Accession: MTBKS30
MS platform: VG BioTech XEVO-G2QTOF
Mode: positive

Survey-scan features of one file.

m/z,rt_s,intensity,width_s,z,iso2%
120.080,138,1.6e3,3,1,-
121.087,138,1.7e2,2,-,-
149.059,138,4.1e1,3,-,-
131.050,138,5.4e1,1,-,-
89.103,147,4.0e1,3,-,-
251.134,148,1.3e2,1,-,-
234.116,149,6.6e1,4,-,-
160.038,153,1.6e2,2,-,-
355.105,159,1.6e2,1,-,-
163.038,160,7.2e2,2,-,-
117.036,161,1.2e2,2,-,-
145.029,161,2.1e2,2,-,-
89.106,162,5.1e1,2,-,-
266.158,162,7.6e1,2,-,-
163.038,164,1.2e2,3,-,-
691.182,166,4.3e1,4,-,-
296.062,170,5.1e1,1,-,-
337.090,171,1.0e2,1,-,-
337.099,171,9.3e1,1,-,-
355.101,171,8.6e1,1,-,-
709.183,172,2.3e2,1,-,-
448.122,172,5.9e1,1,-,-
709.201,172,3.4e2,1,1,-
499.127,172,1.5e2,5,-,-
163.039,172,5.0e2,3,-,-
164.049,172,4.4e1,2,-,-
337.083,172,7.0e1,1,-,-
139.036,172,3.8e1,4,-,-
447.114,173,3.4e2,5,-,-
709.173,173,5.3e1,3,-,-
691.193,173,1.4e2,3,-,-
500.128,173,6.4e1,4,-,-
691.203,173,1.4e2,3,-,-
164.040,173,6.4e1,2,-,-
157.048,173,5.2e1,3,-,-
447.094,175,7.4e1,2,-,-
303.050,177,1.0e3,2,-,-
627.156,177,1.7e2,1,-,-
145.047,177,3.5e1,2,-,-
465.115,178,2.8e2,2,-,-
627.147,178,1.0e2,2,-,-
304.051,179,9.7e1,1,-,-
163.039,185,5.5e3,5,1,-
145.028,185,2.2e3,5,1,-
135.044,185,1.6e3,5,1,-
117.033,185,1.3e3,6,-,-
89.038,185,8.5e2,6,1,-
79.054,185,1.3e2,3,-,-
107.047,185,1.1e2,4,-,-
107.051,186,1.7e2,3,-,-
118.040,187,6.3e1,4,-,-
165.044,187,4.5e1,3,-,-
89.040,189,1.2e2,3,-,-
146.033,203,6.4e1,2,-,-
163.038,204,2.0e3,3,1,-
135.045,204,5.0e2,4,-,-
164.040,204,1.8e2,4,-,-
107.049,204,1.2e2,2,-,-
89.038,204,3.7e2,3,-,-
145.028,205,6.2e2,4,-,-
117.030,205,2.5e2,1,-,-
117.037,205,1.9e2,3,-,-
235.180,212,1.3e3,3,-,-
86.097,212,1.2e3,2,-,-
236.187,212,1.7e2,3,-,-
236.182,214,1.0e2,1,-,-
87.099,214,3.3e1,2,-,-
804.204,219,7.7e1,1,-,-
803.211,219,2.2e2,1,-,-
805.219,219,3.7e1,2,-,-
852.275,219,1.2e2,1,-,-
179.048,219,1.1e2,0,-,-
933.248,219,4.4e2,4,-,-
803.188,219,1.7e2,2,-,-
853.277,220,8.5e1,1,-,-
804.226,220,6.1e1,2,-,-
934.287,220,3.6e1,2,-,-
935.247,220,6.3e1,2,-,-
804.191,220,5.9e1,2,-,-
935.216,221,3.6e1,1,-,-
932.248,221,9.6e2,3,-,-
934.236,222,2.0e2,2,-,-
834.275,222,1.8e2,2,1,-
834.290,222,1.0e2,2,-,-
933.257,223,3.4e2,2,1,-
919.247,224,8.1e1,3,-,-
916.244,224,1.3e3,3,1,-
787.229,224,8.2e1,2,-,-
819.277,224,6.1e1,4,-,-
179.048,224,5.4e1,3,-,-
918.278,224,1.4e2,3,-,-
820.268,224,5.7e1,1,-,-
789.204,225,8.3e1,3,-,-
684.179,225,4.4e1,3,-,-
917.234,226,3.6e2,3,-,-
818.284,227,1.2e2,4,-,-
91.054,228,7.9e1,2,-,-
303.047,234,1.4e3,4,1,-
611.175,234,2.0e2,2,1,-
303.050,236,1.5e3,3,1,-
